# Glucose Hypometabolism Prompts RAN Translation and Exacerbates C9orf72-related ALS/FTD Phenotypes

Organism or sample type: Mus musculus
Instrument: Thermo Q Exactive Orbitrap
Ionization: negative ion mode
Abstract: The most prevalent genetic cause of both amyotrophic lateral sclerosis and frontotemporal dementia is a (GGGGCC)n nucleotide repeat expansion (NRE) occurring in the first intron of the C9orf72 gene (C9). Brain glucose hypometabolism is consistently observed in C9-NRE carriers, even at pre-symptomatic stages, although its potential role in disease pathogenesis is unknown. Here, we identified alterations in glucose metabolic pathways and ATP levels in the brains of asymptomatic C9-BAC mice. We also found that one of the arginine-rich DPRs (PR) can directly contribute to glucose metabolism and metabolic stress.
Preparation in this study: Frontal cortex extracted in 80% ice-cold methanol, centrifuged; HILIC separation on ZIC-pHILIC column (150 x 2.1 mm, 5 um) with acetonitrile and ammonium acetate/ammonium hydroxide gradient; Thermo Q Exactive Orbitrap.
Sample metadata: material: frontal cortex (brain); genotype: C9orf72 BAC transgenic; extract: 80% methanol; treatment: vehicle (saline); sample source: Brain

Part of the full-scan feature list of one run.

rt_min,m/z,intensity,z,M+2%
7.72,235.953,8.9e4,-,-
7.72,174.954,5.8e4,-,-
7.72,137.986,5.8e4,-,-
7.72,221.024,3.0e4,-,-
7.72,340.924,2.9e4,-,-
7.72,141.021,2.7e4,-,-
7.72,171.077,2.5e4,-,-
7.72,139.007,2.3e4,-,-
7.72,234.976,2.0e4,-,-
7.72,193.024,2.0e4,-,-
7.72,401.057,1.9e4,-,-
7.72,199.072,1.6e4,-,-
7.75,390.981,3.3e4,-,-
7.75,220.996,2.6e4,-,-
7.75,350.109,2.5e4,-,-
7.75,387.026,2.0e4,-,-
7.75,163.025,1.9e4,-,-
7.75,334.027,1.9e4,-,-
7.75,118.969,1.8e4,-,-
7.77,116.035,2.4e5,-,-
7.77,170.997,1.3e5,-,-
7.77,209.030,7.6e4,-,-
7.77,272.883,5.6e4,-,-
7.77,292.946,2.2e4,-,-
7.77,119.001,1.9e4,-,-
7.77,313.931,1.7e4,-,-
7.79,208.934,1.2e5,-,-
7.79,170.833,5.2e4,-,-
7.79,148.033,3.6e4,-,-
7.79,168.836,3.4e4,-,-
7.79,328.964,2.9e4,-,-
7.79,157.006,2.8e4,-,-
7.79,286.912,2.5e4,-,-
7.79,143.991,2.2e4,-,-
7.79,172.830,1.9e4,-,-
7.81,125.900,5.3e4,-,-
7.81,141.023,3.1e4,-,-
7.81,336.898,3.0e4,-,-
7.81,276.931,2.9e4,-,-
7.81,141.012,2.4e4,-,-
7.81,213.026,2.3e4,-,-
7.81,127.897,1.9e4,-,-
7.83,89.046,1.9e5,-,-
7.83,122.025,1.7e5,-,-
7.83,217.083,3.3e4,-,-
7.83,125.044,2.6e4,-,-
7.83,233.978,2.5e4,-,-
7.83,262.955,2.4e4,-,-
7.83,283.068,1.9e4,-,-
7.83,186.077,1.6e4,-,-
7.85,127.004,5.4e4,-,-
7.85,246.981,5.3e4,-,-
7.85,233.077,5.1e4,-,-
7.85,348.953,4.0e4,-,-
7.85,143.046,3.7e4,-,-
7.85,213.004,3.3e4,-,-
7.85,205.071,2.1e4,-,-
7.85,130.957,2.0e4,-,-
7.88,146.082,7.3e4,-,-
7.88,128.072,6.3e4,-,-
7.88,186.036,5.3e4,-,-
7.88,143.021,5.0e4,-,-
7.88,385.025,3.7e4,-,-
7.88,463.012,3.6e4,-,-
7.88,135.020,3.0e4,-,-
7.90,310.114,5.8e4,-,-
7.90,290.990,3.3e4,-,-
7.92,114.024,1.6e5,-,-
7.92,280.067,1.1e5,-,-
7.92,381.009,8.1e4,-,-
7.92,271.975,7.6e4,-,-
7.92,135.027,5.6e4,-,-
7.92,289.037,5.4e4,-,-
7.94,293.033,1.1e5,-,-
7.94,211.008,1.1e5,-,-
7.94,177.957,9.2e4,-,-
7.94,352.104,5.2e4,-,-
7.96,231.036,1.3e5,-,-
7.96,925.708,1.1e5,-,-
7.96,277.024,1.1e5,-,-
7.96,171.031,3.5e4,-,-
7.96,179.955,2.5e4,-,-
7.98,185.012,1.3e5,-,-
7.98,290.983,1.0e5,-,-
7.98,298.989,1.0e5,-,-
7.98,217.011,7.6e4,-,-
7.98,300.112,3.9e4,-,-
7.98,272.972,3.6e4,-,-
8.00,187.001,9.3e4,-,-
8.00,283.028,7.2e4,-,-
8.00,192.002,3.4e4,-,-
8.02,192.998,1.6e5,-,-
8.02,126.998,1.3e5,-,-
8.02,289.985,1.2e5,-,-
8.02,261.046,6.9e4,-,-
8.02,186.112,3.0e4,-,-
8.04,186.975,1.7e5,-,-
8.04,135.031,1.0e5,-,-
8.04,133.031,9.4e4,-,-
8.04,366.963,9.0e4,-,-
8.04,121.039,6.4e4,-,-
8.06,269.979,1.7e5,-,-
8.06,262.989,1.6e5,-,-
8.06,187.111,8.9e4,-,-
8.06,264.044,3.4e4,-,-
8.08,122.025,1.4e5,-,-
8.08,220.082,5.8e4,-,-
8.08,263.012,3.9e4,-,-
8.08,213.004,3.2e4,-,-
8.08,348.953,2.9e4,-,-
8.10,198.074,1.2e5,-,-
8.10,104.043,4.9e4,-,-
8.12,217.035,1.1e5,-,-
8.12,83.025,4.5e4,-,-
8.14,164.035,4.7e4,-,-
8.14,446.090,4.5e4,-,-
8.14,171.020,4.4e4,-,-
8.14,258.920,3.7e4,-,-
8.14,167.046,3.5e4,-,-
8.14,216.997,2.2e4,-,-
8.17,256.095,6.6e4,-,-
8.17,203.023,6.4e4,-,-
8.17,283.078,5.9e4,-,-
8.17,125.900,5.4e4,-,-
8.17,182.058,4.1e4,-,-
8.17,256.059,4.0e4,-,-
8.17,112.012,3.3e4,-,-
8.17,196.073,1.5e4,-,-
8.19,75.009,2.6e5,-,-
8.19,170.997,1.2e5,-,-
8.19,364.087,8.3e4,-,-
8.19,232.924,7.9e4,-,-
8.19,286.912,4.0e4,-,-
8.19,364.052,2.8e4,-,-
8.21,196.059,1.1e5,-,-
8.21,157.087,5.4e4,-,-
8.21,254.961,4.8e4,-,-
8.21,292.945,3.7e4,-,-
8.21,83.014,3.6e4,-,-
8.21,372.116,2.5e4,-,-
8.21,126.056,2.5e4,-,-
8.23,208.934,1.6e5,-,-
8.23,173.957,1.2e5,1,-
8.23,210.931,7.3e4,-,-
8.23,365.035,6.3e4,-,-
8.23,328.963,2.8e4,-,-
8.23,340.924,2.7e4,-,-
8.23,262.955,2.5e4,-,-
8.23,409.109,2.5e4,-,-
8.25,234.033,7.5e4,-,-
8.25,235.039,6.3e4,-,-
8.25,313.931,5.8e4,-,-
8.25,141.011,3.1e4,-,-
8.25,172.025,2.4e4,-,-
8.25,119.000,2.4e4,-,-
8.25,256.995,2.3e4,-,-
8.27,156.963,2.3e5,-,-
8.27,227.999,1.0e5,-,-
8.27,305.023,7.3e4,-,-
8.27,249.078,4.0e4,-,-
8.27,240.969,3.8e4,-,-
8.27,209.989,3.5e4,-,-
8.27,189.035,2.3e4,-,-
8.29,211.082,1.6e5,-,-
8.29,161.009,7.0e4,-,-
8.29,154.087,5.6e4,-,-
8.29,181.009,4.7e4,-,-
8.29,204.087,3.4e4,-,-
8.29,100.012,2.8e4,-,-
8.29,241.093,2.6e4,-,-
8.29,158.959,2.3e4,-,-
8.29,129.030,2.1e4,-,-
8.29,244.965,2.0e4,-,-
8.29,178.014,1.9e4,-,-
8.31,174.992,1.5e5,-,-
8.31,686.141,8.2e4,1,-
8.31,119.025,3.2e4,-,-
8.31,215.025,2.7e4,-,-
8.31,159.077,2.4e4,-,-
8.31,118.969,2.2e4,-,-
8.33,153.030,1.1e5,-,-
8.33,128.029,5.7e4,-,-
8.33,155.035,3.2e4,-,-
8.33,147.066,3.1e4,-,-
8.33,324.991,2.4e4,-,-
8.33,145.087,1.8e4,-,-
8.35,135.971,2.3e5,-,-
8.35,122.025,1.6e5,-,-
8.35,108.020,7.2e4,-,-
8.35,125.900,5.5e4,-,-
8.35,143.021,4.9e4,-,-
8.35,120.035,4.5e4,-,-
8.35,158.045,3.7e4,-,-
8.35,180.030,2.1e4,-,-
8.35,441.224,2.1e4,-,-
8.35,127.076,2.0e4,-,-
8.37,344.029,8.7e4,-,-
8.37,322.114,8.3e4,-,-
8.37,129.032,6.4e4,-,-
8.37,128.072,5.5e4,-,-
